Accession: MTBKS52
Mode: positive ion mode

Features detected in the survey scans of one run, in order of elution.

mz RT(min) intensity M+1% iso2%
469.230 11.44 5.4e1 - -
522.280 11.44 4.3e1 - -
113.016 11.44 1.9e1 - -
184.986 11.45 2.8e1 - -
489.260 11.46 1.4e1 - -
522.286 11.47 4.3e1 - -
154.993 11.47 1.9e1 - -
141.959 11.48 5.9e1 - -
143.961 11.48 2.9e1 - -
633.187 11.48 2.3e1 - -
560.173 11.48 9.1e0 - -
353.265 11.49 4.1e1 - -
470.240 11.49 1.7e1 - -
521.342 11.50 6.2e1 - -
102.089 11.50 8.1e0 - -
100.507 11.52 3.9e1 - -
115.966 11.52 2.5e1 - -
580.283 11.52 1.9e1 - -
561.165 11.52 1.4e1 - -
353.273 11.53 2.8e1 - -
335.254 11.53 5.9e1 - -
579.285 11.54 5.0e1 - -
505.248 11.54 1.6e1 - -
156.986 11.54 1.0e1 - -
100.014 11.55 9.1e0 - -
111.518 11.57 3.4e1 - -
336.268 11.57 1.8e1 - -
259.205 11.57 1.3e1 - -
579.274 11.58 4.4e1 - -
130.964 11.58 2.3e1 - -
113.014 11.58 2.3e1 - -
469.231 11.58 4.0e1 - -
559.165 11.58 1.6e1 - -
635.211 11.59 1.4e1 - -
470.223 11.59 1.2e1 - -
112.962 11.60 1.1e1 - -
529.249 11.60 8.3e0 - -
111.521 11.62 3.3e1 - -
117.959 11.62 1.5e1 - -
169.983 11.63 1.0e1 - -
335.259 11.64 5.5e1 - -
580.276 11.66 2.5e1 - -
130.008 11.66 8.1e0 - -
165.986 11.67 9.1e0 - -
279.234 11.68 4.7e1 - -
522.279 11.68 2.8e1 - -
145.951 11.68 2.2e1 - -
241.879 11.69 1.9e1 - -
353.265 11.69 3.2e1 - -
100.014 11.69 1.3e1 - -
101.505 11.69 8.3e0 - -
141.958 11.70 5.9e1 - -
184.982 11.71 2.9e1 - -
130.969 11.73 2.1e1 - -
112.516 11.74 2.2e1 - -
111.979 11.75 1.4e1 - -
241.884 11.75 1.8e1 - -
142.985 11.75 1.1e1 - -
117.959 11.75 1.0e1 - -
337.279 11.76 2.1e1 - -
100.010 11.76 1.5e1 - -
130.965 11.77 2.2e1 - -
523.285 11.77 1.1e1 - -
102.090 11.77 1.0e1 - -
243.890 11.77 9.1e0 - -
128.950 11.78 2.6e1 - -
165.983 11.78 1.7e1 - -
749.517 11.78 9.1e0 - -
137.967 11.78 9.1e0 - -
142.991 11.80 1.0e1 - -
156.974 11.80 1.0e1 - -
279.232 11.80 5.0e1 - -
140.989 11.83 2.4e1 - -
145.953 11.84 1.8e1 - -
496.354 11.84 9.1e0 - -
245.872 11.84 8.1e0 - -
337.269 11.85 2.1e1 - -
102.092 11.85 1.3e1 - -
313.901 11.86 8.1e0 - -
241.881 11.86 2.4e1 - -
113.012 11.86 1.7e1 - -
100.015 11.86 1.2e1 - -
186.961 11.88 3.8e1 - -
184.983 11.88 3.4e1 - -
471.241 11.88 1.3e1 - -
523.284 11.88 1.0e1 - -
139.988 11.89 4.9e1 - -
138.980 11.89 1.9e1 - -
660.480 11.89 1.2e1 - -
572.428 11.90 1.6e1 - -
111.982 11.91 1.7e1 - -
101.070 11.91 1.4e1 - -
143.960 11.92 3.6e1 - -
117.968 11.92 1.0e1 - -
243.884 11.93 1.6e1 - -
529.397 11.93 8.1e0 - -
111.520 11.94 3.6e1 - -
154.993 11.94 1.6e1 - -
140.992 11.95 2.6e1 - -
496.333 11.95 1.2e1 - -
291.252 11.96 2.0e1 - -
101.008 11.96 1.4e1 - -
401.288 11.97 3.7e1 - -
410.344 11.97 2.3e1 - -
522.265 11.97 1.0e1 - -
159.962 11.97 1.1e1 - -
130.970 11.98 1.6e1 - -
138.975 11.98 1.1e1 - -
139.989 11.99 5.2e1 - -
115.967 12.00 3.5e1 - -
140.995 12.00 2.3e1 - -
101.073 12.00 1.1e1 - -
528.404 12.01 2.3e1 - -
101.507 12.01 1.0e1 - -
141.960 12.02 6.0e1 - -
184.987 12.02 3.5e1 - -
410.349 12.02 3.4e1 - -
433.235 12.02 1.2e1 - -
128.952 12.02 2.6e1 - -
423.333 12.02 1.8e1 - -
130.966 12.02 1.5e1 - -
438.373 12.02 1.1e1 - -
507.262 12.03 9.1e0 - -
484.382 12.04 4.1e1 - -
143.957 12.04 3.1e1 - -
186.960 12.05 3.2e1 - -
144.982 12.05 1.3e1 - -
101.070 12.05 1.1e1 - -
156.982 12.06 1.5e1 - -
117.957 12.07 1.6e1 - -
402.286 12.07 1.0e1 - -
573.439 12.07 9.1e0 - -
507.291 12.07 9.1e0 - -
335.275 12.08 6.1e1 - -
291.245 12.08 1.8e1 - -
112.962 12.08 1.6e1 - -
393.319 12.08 8.6e0 - -
115.964 12.08 2.8e1 - -
380.332 12.10 4.9e1 - -
357.260 12.10 4.6e1 - -
313.234 12.10 2.7e1 - -
352.295 12.10 9.8e0 - -
401.287 12.12 4.3e1 - -
140.993 12.12 2.5e1 - -
468.380 12.12 2.1e1 - -
396.332 12.13 3.0e1 - -
469.367 12.13 8.1e0 - -
497.342 12.13 2.9e1 - -
424.349 12.14 4.1e1 - -
113.014 12.14 2.5e1 - -
159.972 12.15 1.1e1 - -
184.983 12.16 4.4e1 - -
153.950 12.17 8.7e0 - -
142.980 12.18 1.7e1 - -
110.018 12.19 4.0e1 - -
433.238 12.19 9.1e0 - -
169.975 12.19 9.1e0 - -
113.962 12.20 3.5e1 - -
140.995 12.21 2.3e1 - -
241.886 12.21 1.8e1 - -
223.984 12.22 1.3e1 - -
178.987 12.22 9.1e0 - -
497.338 12.25 2.0e1 - -
125.962 12.25 1.0e1 - -
110.519 12.25 9.1e0 - -
112.516 12.26 2.7e1 - -
145.951 12.28 1.6e1 - -
141.958 12.29 5.0e1 - -
140.995 12.29 2.8e1 - -
371.270 12.29 1.1e1 - -
143.960 12.30 3.8e1 - -
111.982 12.31 1.3e1 - -
178.987 12.32 1.1e1 - -
165.982 12.33 1.4e1 - -
137.966 12.34 1.6e1 - -
184.987 12.35 3.1e1 - -
140.957 12.35 1.7e1 - -
115.962 12.36 2.8e1 - -
130.967 12.36 1.7e1 - -
102.087 12.36 9.4e0 - -
101.007 12.39 1.4e1 - -
140.992 12.40 2.5e1 - -
101.073 12.40 1.8e1 - -
335.268 12.40 1.6e1 - -
184.984 12.41 3.9e1 - -
117.959 12.43 1.0e1 - -
125.970 12.44 1.1e1 - -
144.984 12.44 1.1e1 - -
241.881 12.47 2.2e1 - -
110.017 12.50 3.7e1 - -
113.018 12.50 2.4e1 - -
473.338 12.51 8.1e0 - -
145.952 12.52 1.8e1 - -
101.509 12.52 1.0e1 - -
113.015 12.53 2.4e1 - -
149.023 12.53 1.8e1 - -
141.956 12.54 4.8e1 - -
115.962 12.56 3.3e1 - -
556.412 12.56 1.0e1 - -
128.952 12.57 2.0e1 - -
138.974 12.57 1.2e1 - -
112.963 12.57 1.0e1 - -
186.970 12.57 3.9e1 - -
115.965 12.57 3.2e1 - -
158.961 12.58 4.1e1 - -
137.961 12.58 1.3e1 - -
149.027 12.59 2.0e1 - -
178.993 12.59 1.0e1 - -
243.884 12.60 2.9e1 - -
145.956 12.62 1.8e1 - -
473.341 12.62 1.1e1 - -
143.961 12.63 4.3e1 - -
117.956 12.63 1.2e1 - -
111.977 12.63 1.0e1 - -
102.088 12.64 9.1e0 - -
184.986 12.65 4.5e1 - -
125.969 12.66 1.3e1 - -
115.967 12.68 2.9e1 - -
241.887 12.68 2.8e1 - -
223.982 12.69 1.5e1 - -
142.988 12.69 1.4e1 - -
111.979 12.69 8.5e0 - -
138.974 12.70 1.7e1 - -
112.519 12.72 2.7e1 - -
137.966 12.73 1.2e1 - -
115.963 12.73 2.9e1 - -
182.972 12.74 3.3e1 - -
145.955 12.74 2.0e1 - -
184.984 12.75 4.4e1 - -
186.968 12.76 4.2e1 - -
140.995 12.76 3.7e1 - -
243.881 12.76 2.7e1 - -
385.302 12.76 8.1e0 - -
143.959 12.77 4.9e1 - -
243.887 12.77 2.8e1 - -
128.954 12.77 1.6e1 - -
137.961 12.77 1.5e1 - -
158.000 12.77 9.1e0 - -
110.018 12.78 3.3e1 - -
149.025 12.79 1.1e1 - -
125.968 12.80 1.4e1 - -
101.069 12.80 1.4e1 - -
141.984 12.81 3.1e1 - -
165.990 12.81 2.0e1 - -
185.985 12.81 1.0e1 - -
101.007 12.81 1.0e1 - -
112.515 12.82 2.8e1 - -
100.010 12.82 2.0e1 - -
158.965 12.83 4.1e1 - -
153.953 12.83 8.1e0 - -
183.968 12.83 8.1e0 - -
115.966 12.84 3.8e1 - -
223.993 12.85 1.6e1 - -
100.014 12.86 1.7e1 - -
101.012 12.86 1.0e1 - -
130.960 12.87 1.2e1 - -
157.998 12.87 1.1e1 - -
141.962 12.88 6.4e1 - -
156.989 12.88 1.3e1 - -
112.517 12.90 3.3e1 - -
117.956 12.90 1.4e1 - -
101.072 12.90 1.3e1 - -
452.376 12.90 9.1e0 - -
337.277 12.92 3.7e1 - -
114.014 12.93 8.1e0 - -
223.986 12.95 1.7e1 - -
363.312 12.95 1.5e1 - -
140.957 12.95 1.3e1 - -
130.966 12.95 9.5e0 - -
284.904 12.96 1.2e1 - -
385.275 12.97 1.7e1 - -
137.968 12.98 1.3e1 - -
100.961 12.98 9.2e0 - -
184.981 13.00 4.3e1 - -
241.882 13.02 2.3e1 - -
117.959 13.02 1.6e1 - -
101.008 13.02 1.1e1 - -
182.963 13.06 3.7e1 - -
110.019 13.06 3.0e1 - -
341.268 13.06 1.2e1 - -
115.966 13.07 3.6e1 - -
186.975 13.09 3.7e1 - -
158.962 13.09 3.4e1 18 -
571.465 13.10 1.2e1 - -
158.004 13.10 8.1e0 - -
241.886 13.11 2.6e1 - -
143.961 13.12 5.0e1 - -
243.880 13.12 2.4e1 - -
163.993 13.13 8.1e0 - -
141.982 13.14 3.4e1 - -
137.964 13.15 1.7e1 - -
100.012 13.16 1.8e1 - -
128.955 13.16 1.4e1 - -
182.968 13.17 3.1e1 - -
117.957 13.17 1.6e1 - -
156.990 13.17 1.2e1 - -
110.016 13.18 2.7e1 - -
243.888 13.20 3.9e1 - -
241.888 13.20 3.1e1 - -
223.989 13.20 1.6e1 - -
117.962 13.20 1.3e1 - -
128.951 13.22 1.0e1 - -
101.070 13.23 1.4e1 - -
186.973 13.23 4.3e1 - -
154.966 13.23 1.5e1 - -
110.019 13.24 3.2e1 - -
158.001 13.24 1.1e1 - -
140.995 13.25 3.1e1 - -
182.969 13.26 3.8e1 - -
111.976 13.27 1.0e1 - -
340.366 13.31 1.6e1 - -
117.964 13.31 1.6e1 - -
114.016 13.32 9.1e0 - -
102.092 13.32 8.1e0 - -
143.960 13.34 5.4e1 - -
184.987 13.35 5.4e1 - -
101.072 13.36 2.0e1 - -
114.011 13.36 9.1e0 - -
137.967 13.37 1.5e1 - -
156.989 13.37 1.3e1 - -
124.962 13.37 9.1e0 - -
140.997 13.38 4.1e1 - -
223.992 13.38 1.8e1 - -
101.066 13.38 1.2e1 - -
158.964 13.39 3.1e1 - -
113.963 13.40 3.1e1 - -
182.969 13.42 3.1e1 - -
161.970 13.42 8.1e0 - -
128.948 13.43 1.6e1 - -
125.962 13.43 9.1e0 - -
241.883 13.44 2.4e1 - -
482.403 13.45 1.2e1 - -
165.985 13.45 1.3e1 - -
509.289 13.45 1.1e1 - -
284.915 13.46 1.8e1 - -
143.960 13.47 4.8e1 - -
114.014 13.47 8.1e0 - -
141.980 13.48 4.8e1 - -
140.994 13.48 3.5e1 - -
185.986 13.48 8.1e0 - -
142.988 13.49 1.5e1 - -
571.470 13.50 8.1e0 - -
312.262 13.51 3.0e1 - -
101.012 13.51 1.4e1 - -
101.507 13.51 1.4e1 - -
639.124 13.51 1.1e1 - -
165.987 13.52 2.1e1 - -
154.976 13.52 1.4e1 - -
153.952 13.52 1.3e1 - -
241.882 13.53 1.9e1 - -
270.092 13.53 1.8e1 - -
443.333 13.53 1.6e1 - -
143.963 13.54 4.9e1 - -
290.607 13.54 1.2e1 - -
223.978 13.55 1.5e1 - -
141.958 13.55 2.7e1 - -
117.960 13.55 1.7e1 - -
537.193 13.55 1.2e1 - -
184.984 13.56 6.0e1 - -
100.012 13.56 2.4e1 - -
483.264 13.57 2.3e1 - -
466.265 13.57 1.7e1 - -
100.959 13.59 9.1e0 - -
337.278 13.60 1.4e1 - -
447.252 13.61 4.1e1 - -
115.964 13.61 2.4e1 - -
101.505 13.61 1.4e1 - -
101.011 13.61 1.1e1 - -
158.964 13.62 1.9e1 - -
223.992 13.62 1.8e1 - -
144.978 13.62 1.5e1 - -
505.253 13.64 3.0e1 - -
312.258 13.64 3.0e1 - -
302.978 13.64 2.2e1 - -
284.907 13.65 1.9e1 - -
447.242 13.66 3.4e1 - -
110.016 13.66 2.2e1 - -
270.096 13.66 2.0e1 - -
286.914 13.66 9.1e0 - -
145.954 13.66 3.0e1 - -
140.954 13.66 1.5e1 - -
526.435 13.66 8.1e0 - -
101.510 13.67 1.3e1 - -
465.267 13.68 4.4e1 - -
101.073 13.69 2.4e1 - -
223.987 13.70 2.1e1 - -
143.958 13.71 5.2e1 - -
447.253 13.71 3.1e1 - -
165.992 13.71 1.9e1 - -
125.965 13.71 8.1e0 - -
834.606 13.72 2.3e1 - -
592.584 13.72 9.1e0 - -
312.264 13.73 2.9e1 - -
178.987 13.73 9.7e0 - -
137.970 13.74 1.2e1 - -
452.393 13.74 1.0e1 - -
140.998 13.75 4.0e1 - -
113.015 13.75 3.8e1 - -
145.959 13.76 2.7e1 - -
505.255 13.76 2.4e1 - -
